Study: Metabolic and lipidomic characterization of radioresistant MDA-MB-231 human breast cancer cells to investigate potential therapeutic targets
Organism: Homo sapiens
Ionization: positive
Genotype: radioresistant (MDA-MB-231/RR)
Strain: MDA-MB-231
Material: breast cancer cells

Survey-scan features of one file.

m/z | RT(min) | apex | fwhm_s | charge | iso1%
793.3 | 1.19 | 2.3e4 | 3 | - | -
828.7 | 1.19 | 2.0e4 | 6 | - | -
985.2 | 1.19 | 3.2e4 | 5 | - | -
810.7 | 1.19 | 3.1e4 | 10 | 1 | 82
685.0 | 1.19 | 2.8e4 | 11 | - | -
595.6 | 1.19 | 2.5e4 | 2 | - | -
772.7 | 1.19 | 2.5e4 | 8 | 1 | 54
522.4 | 1.19 | 2.3e4 | 2 | - | -
600.7 | 1.19 | 2.1e4 | 3 | - | -
810.1 | 1.19 | 2.0e4 | 9 | - | -
782.6 | 1.19 | 3.2e4 | 8 | - | -
834.2 | 1.19 | 2.7e4 | 3 | - | -
823.1 | 1.19 | 2.5e4 | 4 | - | -
1169.5 | 1.19 | 2.4e4 | 5 | - | -
821.9 | 1.19 | 2.3e4 | 9 | - | -
641.9 | 1.19 | 2.1e4 | 9 | - | -
944.0 | 1.19 | 2.1e4 | 2 | - | -
904.2 | 1.19 | 2.1e4 | 2 | - | -
785.8 | 1.19 | 4.5e4 | 3 | - | -
592.6 | 1.19 | 3.6e4 | 3 | - | -
625.4 | 1.19 | 3.0e4 | 5 | - | -
704.5 | 1.19 | 2.5e4 | 5 | - | -
797.7 | 1.19 | 2.5e4 | 7 | - | -
537.2 | 1.19 | 2.2e4 | 10 | - | -
987.4 | 1.19 | 2.0e4 | 2 | - | -
564.2 | 1.19 | 3.3e4 | 7 | - | -
783.5 | 1.19 | 3.2e4 | 1 | - | -
763.1 | 1.19 | 2.3e4 | 10 | - | -
1037.9 | 1.19 | 2.2e4 | 3 | - | -
1014.3 | 1.20 | 4.0e4 | 3 | - | -
718.6 | 1.20 | 2.5e4 | 5 | - | -
782.2 | 1.20 | 2.2e4 | 0 | - | -
829.5 | 1.20 | 2.1e4 | 6 | - | -
585.5 | 1.20 | 2.1e4 | 1 | - | -
593.1 | 1.20 | 4.0e4 | 2 | - | -
680.1 | 1.20 | 2.7e4 | 2 | - | -
1168.3 | 1.20 | 2.0e4 | 4 | 1 | 112
769.2 | 1.20 | 2.3e4 | 2 | - | -
642.2 | 1.20 | 2.3e4 | 4 | - | -
1038.1 | 1.20 | 2.2e4 | 5 | - | -
